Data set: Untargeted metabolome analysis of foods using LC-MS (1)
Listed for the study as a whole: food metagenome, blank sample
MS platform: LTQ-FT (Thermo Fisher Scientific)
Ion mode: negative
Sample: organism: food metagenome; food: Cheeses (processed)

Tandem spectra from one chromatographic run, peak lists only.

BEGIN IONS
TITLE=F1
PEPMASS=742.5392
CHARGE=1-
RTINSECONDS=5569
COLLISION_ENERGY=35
279.333 13
281.267 100
283.350 7
478.388 11
480.489 2
END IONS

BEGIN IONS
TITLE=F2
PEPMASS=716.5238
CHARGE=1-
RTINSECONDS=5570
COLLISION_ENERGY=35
253.293 100
281.252 76
283.305 46
432.290 3
452.314 15
478.454 3
480.471 16
END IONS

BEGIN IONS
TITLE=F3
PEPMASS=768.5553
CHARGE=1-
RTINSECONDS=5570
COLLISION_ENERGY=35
284.262 8
305.274 100
306.318 32
480.366 18
481.380 5
END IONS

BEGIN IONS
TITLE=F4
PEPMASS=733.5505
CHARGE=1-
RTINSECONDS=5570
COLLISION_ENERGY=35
645.344 6
672.589 6
673.588 100
END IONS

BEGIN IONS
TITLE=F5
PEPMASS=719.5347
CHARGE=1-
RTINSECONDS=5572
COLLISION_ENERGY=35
659.599 100
END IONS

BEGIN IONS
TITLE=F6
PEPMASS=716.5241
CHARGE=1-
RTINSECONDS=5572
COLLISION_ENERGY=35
253.301 100
255.301 28
281.326 76
283.321 45
452.402 13
478.299 4
480.432 18
663.661 3
END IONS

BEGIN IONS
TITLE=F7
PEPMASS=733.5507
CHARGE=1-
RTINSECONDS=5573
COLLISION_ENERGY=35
645.534 5
673.685 100
END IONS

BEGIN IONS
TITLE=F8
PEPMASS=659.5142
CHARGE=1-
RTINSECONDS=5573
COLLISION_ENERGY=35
255.128 7
353.390 3
403.315 23
421.381 81
435.400 9
449.477 37
539.616 3
555.313 3
570.604 100
571.469 13
584.540 9
588.480 80
598.383 5
605.409 3
612.996 13
613.633 5
623.118 22
623.788 11
625.478 4
632.520 10
639.333 2
642.134 11
END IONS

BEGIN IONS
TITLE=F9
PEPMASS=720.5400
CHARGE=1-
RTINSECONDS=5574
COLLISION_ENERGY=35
659.568 100
660.578 6
END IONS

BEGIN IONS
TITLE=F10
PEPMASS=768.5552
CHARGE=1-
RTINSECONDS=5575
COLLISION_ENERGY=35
281.277 4
283.309 39
304.773 6
305.379 100
307.320 10
462.377 2
480.427 17
700.604 4
END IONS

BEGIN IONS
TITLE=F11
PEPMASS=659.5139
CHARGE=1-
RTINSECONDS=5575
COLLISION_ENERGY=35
255.261 5
267.016 6
389.449 7
403.777 15
421.404 100
453.651 2
502.165 3
515.547 6
546.505 4
569.756 2
570.514 38
571.378 5
588.645 65
589.756 3
601.602 3
606.057 6
613.233 10
616.410 3
620.922 4
623.242 9
626.554 9
629.343 2
641.290 21
642.260 11
END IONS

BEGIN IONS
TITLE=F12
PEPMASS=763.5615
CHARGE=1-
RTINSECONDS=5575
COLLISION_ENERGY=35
659.571 100
661.618 4
703.640 6
END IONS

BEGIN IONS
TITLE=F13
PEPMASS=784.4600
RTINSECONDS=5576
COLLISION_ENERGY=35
279.314 3
281.350 8
415.213 6
417.306 10
419.350 5
435.357 3
454.184 50
696.503 8
697.500 100
716.618 4
748.090 3
748.742 6
END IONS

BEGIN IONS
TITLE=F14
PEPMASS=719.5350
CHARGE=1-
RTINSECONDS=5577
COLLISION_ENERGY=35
659.603 100
END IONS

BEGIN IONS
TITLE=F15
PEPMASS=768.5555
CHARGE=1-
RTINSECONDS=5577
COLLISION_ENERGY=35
281.341 3
283.296 37
305.330 100
307.172 10
480.348 18
700.544 3
END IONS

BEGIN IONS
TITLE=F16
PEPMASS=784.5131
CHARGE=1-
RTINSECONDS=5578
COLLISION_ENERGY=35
279.303 5
281.279 5
415.296 3
417.299 15
419.369 8
435.448 4
439.144 2
454.288 47
696.954 21
697.599 100
716.609 3
748.599 6
END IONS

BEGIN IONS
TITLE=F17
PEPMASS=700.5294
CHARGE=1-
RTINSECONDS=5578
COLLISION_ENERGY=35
279.344 3
281.239 100
418.475 3
436.363 21
END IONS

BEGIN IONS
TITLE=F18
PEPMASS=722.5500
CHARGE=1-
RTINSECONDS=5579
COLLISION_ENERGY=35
661.599 100
662.662 34
END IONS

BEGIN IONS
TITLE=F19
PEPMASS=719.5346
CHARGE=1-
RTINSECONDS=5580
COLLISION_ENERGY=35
659.588 100
660.596 3
END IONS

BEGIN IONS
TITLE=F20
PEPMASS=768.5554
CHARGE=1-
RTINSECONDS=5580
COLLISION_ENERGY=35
305.279 100
480.428 12
END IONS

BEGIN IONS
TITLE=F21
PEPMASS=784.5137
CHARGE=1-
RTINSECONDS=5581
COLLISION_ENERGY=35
281.335 4
283.355 2
415.194 5
417.379 12
419.317 4
435.301 4
454.229 7
696.797 10
697.431 100
END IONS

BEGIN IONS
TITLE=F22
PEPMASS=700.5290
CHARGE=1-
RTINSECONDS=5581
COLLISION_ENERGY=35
279.203 6
280.259 4
281.346 100
418.443 7
436.403 28
END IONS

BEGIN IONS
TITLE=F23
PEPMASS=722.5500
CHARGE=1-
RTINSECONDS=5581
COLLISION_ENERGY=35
661.541 100
662.635 41
END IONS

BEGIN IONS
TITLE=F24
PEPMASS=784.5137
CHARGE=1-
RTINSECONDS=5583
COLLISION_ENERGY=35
415.251 4
417.216 12
419.367 7
435.336 3
454.289 6
696.890 14
697.534 100
716.482 4
END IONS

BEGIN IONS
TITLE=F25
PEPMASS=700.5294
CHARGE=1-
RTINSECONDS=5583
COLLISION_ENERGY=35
281.275 100
418.478 4
436.354 23
END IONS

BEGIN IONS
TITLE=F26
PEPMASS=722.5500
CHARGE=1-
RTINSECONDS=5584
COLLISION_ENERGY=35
661.577 100
662.683 44
END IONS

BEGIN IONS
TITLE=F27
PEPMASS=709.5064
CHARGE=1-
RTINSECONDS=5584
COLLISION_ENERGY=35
659.680 100
END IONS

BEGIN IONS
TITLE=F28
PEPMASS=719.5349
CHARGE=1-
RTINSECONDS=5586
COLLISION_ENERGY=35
660.539 100
661.703 51
END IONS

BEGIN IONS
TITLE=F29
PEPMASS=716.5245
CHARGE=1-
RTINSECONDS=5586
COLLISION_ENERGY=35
253.234 100
254.205 15
255.260 32
256.273 3
281.277 76
282.288 10
283.296 42
284.327 7
450.386 4
452.321 11
453.547 2
462.261 4
478.468 5
480.307 20
481.468 6
END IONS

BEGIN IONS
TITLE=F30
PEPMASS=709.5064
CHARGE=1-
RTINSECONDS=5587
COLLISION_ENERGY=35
659.624 100
END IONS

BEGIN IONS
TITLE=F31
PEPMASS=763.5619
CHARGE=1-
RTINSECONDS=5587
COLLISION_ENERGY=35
659.642 100
703.633 7
END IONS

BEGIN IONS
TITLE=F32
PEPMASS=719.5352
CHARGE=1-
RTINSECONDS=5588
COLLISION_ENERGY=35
660.564 100
661.637 28
END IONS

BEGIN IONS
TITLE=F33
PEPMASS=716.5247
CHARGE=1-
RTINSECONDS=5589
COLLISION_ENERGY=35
253.225 100
254.277 15
255.241 35
256.309 4
281.341 79
282.333 13
283.331 47
284.300 8
450.290 2
452.275 13
453.506 2
462.744 4
478.393 3
480.403 18
481.386 7
680.578 2
END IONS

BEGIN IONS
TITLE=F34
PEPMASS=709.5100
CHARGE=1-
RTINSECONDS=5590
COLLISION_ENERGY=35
659.693 100
END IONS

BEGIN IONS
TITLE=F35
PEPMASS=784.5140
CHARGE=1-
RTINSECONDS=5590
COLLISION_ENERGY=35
281.328 6
283.171 3
415.237 4
417.326 12
418.313 4
419.247 6
420.271 2
435.485 4
454.232 35
455.282 22
697.472 100
698.436 63
716.656 3
717.707 3
748.582 4
749.531 8
END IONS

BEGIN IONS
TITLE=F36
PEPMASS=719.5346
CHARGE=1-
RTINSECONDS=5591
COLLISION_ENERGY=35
659.815 8
660.667 61
661.633 100
END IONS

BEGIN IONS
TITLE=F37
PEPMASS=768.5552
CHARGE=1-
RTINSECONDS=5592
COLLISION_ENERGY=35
281.305 4
284.305 7
305.293 100
306.308 22
307.296 10
308.346 4
480.360 12
481.512 3
END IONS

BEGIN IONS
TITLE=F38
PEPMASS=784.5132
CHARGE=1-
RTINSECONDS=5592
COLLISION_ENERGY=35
413.230 3
415.366 3
417.342 12
418.326 4
419.387 4
435.428 4
454.196 6
455.204 5
697.485 100
698.520 59
716.653 2
717.543 3
END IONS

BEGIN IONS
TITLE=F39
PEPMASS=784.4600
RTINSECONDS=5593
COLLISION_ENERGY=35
281.319 6
415.441 4
417.354 12
419.362 6
435.369 3
437.274 2
454.295 5
697.402 100
716.559 5
END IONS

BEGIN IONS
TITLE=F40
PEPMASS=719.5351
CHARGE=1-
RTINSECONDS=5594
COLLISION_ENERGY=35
659.588 100
END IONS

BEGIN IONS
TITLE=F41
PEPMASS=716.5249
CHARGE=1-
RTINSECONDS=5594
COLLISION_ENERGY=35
253.304 100
255.206 29
281.264 84
283.324 47
450.317 2
452.374 12
478.473 4
480.323 16
END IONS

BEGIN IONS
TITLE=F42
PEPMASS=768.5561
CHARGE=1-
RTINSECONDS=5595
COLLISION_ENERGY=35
281.205 3
283.281 42
284.269 9
305.271 100
306.326 30
307.331 7
480.359 16
481.446 5
701.594 4
END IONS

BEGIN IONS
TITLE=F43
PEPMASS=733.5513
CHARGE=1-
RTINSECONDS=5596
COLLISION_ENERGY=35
645.437 3
646.533 2
673.544 100
END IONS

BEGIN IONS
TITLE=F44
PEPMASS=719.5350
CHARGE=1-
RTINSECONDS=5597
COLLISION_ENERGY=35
659.587 100
END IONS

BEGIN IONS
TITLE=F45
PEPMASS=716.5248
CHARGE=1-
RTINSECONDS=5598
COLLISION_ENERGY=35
253.293 100
255.293 33
281.284 77
452.381 9
462.084 3
478.277 6
480.430 21
END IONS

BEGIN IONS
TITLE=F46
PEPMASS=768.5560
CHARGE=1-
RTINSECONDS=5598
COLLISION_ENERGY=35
283.304 37
284.316 9
305.274 100
306.261 21
480.365 17
481.276 3
701.620 3
END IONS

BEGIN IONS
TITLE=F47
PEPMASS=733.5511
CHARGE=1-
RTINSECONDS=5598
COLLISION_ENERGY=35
645.462 4
672.484 3
673.575 100
END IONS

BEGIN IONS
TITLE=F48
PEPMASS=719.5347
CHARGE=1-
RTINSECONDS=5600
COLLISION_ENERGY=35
659.572 100
END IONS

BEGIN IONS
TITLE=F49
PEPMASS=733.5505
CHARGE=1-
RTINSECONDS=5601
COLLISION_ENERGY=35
645.405 4
673.682 100
END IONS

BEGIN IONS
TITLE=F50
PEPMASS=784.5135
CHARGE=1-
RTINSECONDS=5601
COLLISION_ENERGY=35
279.339 3
281.337 7
283.278 2
413.339 2
415.295 5
417.313 13
418.399 5
419.372 5
435.370 4
454.224 20
455.267 7
697.439 100
698.441 47
716.448 4
717.551 3
749.518 3
END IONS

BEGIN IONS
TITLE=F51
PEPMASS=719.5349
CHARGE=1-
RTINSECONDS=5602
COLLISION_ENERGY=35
659.580 100
660.639 8
END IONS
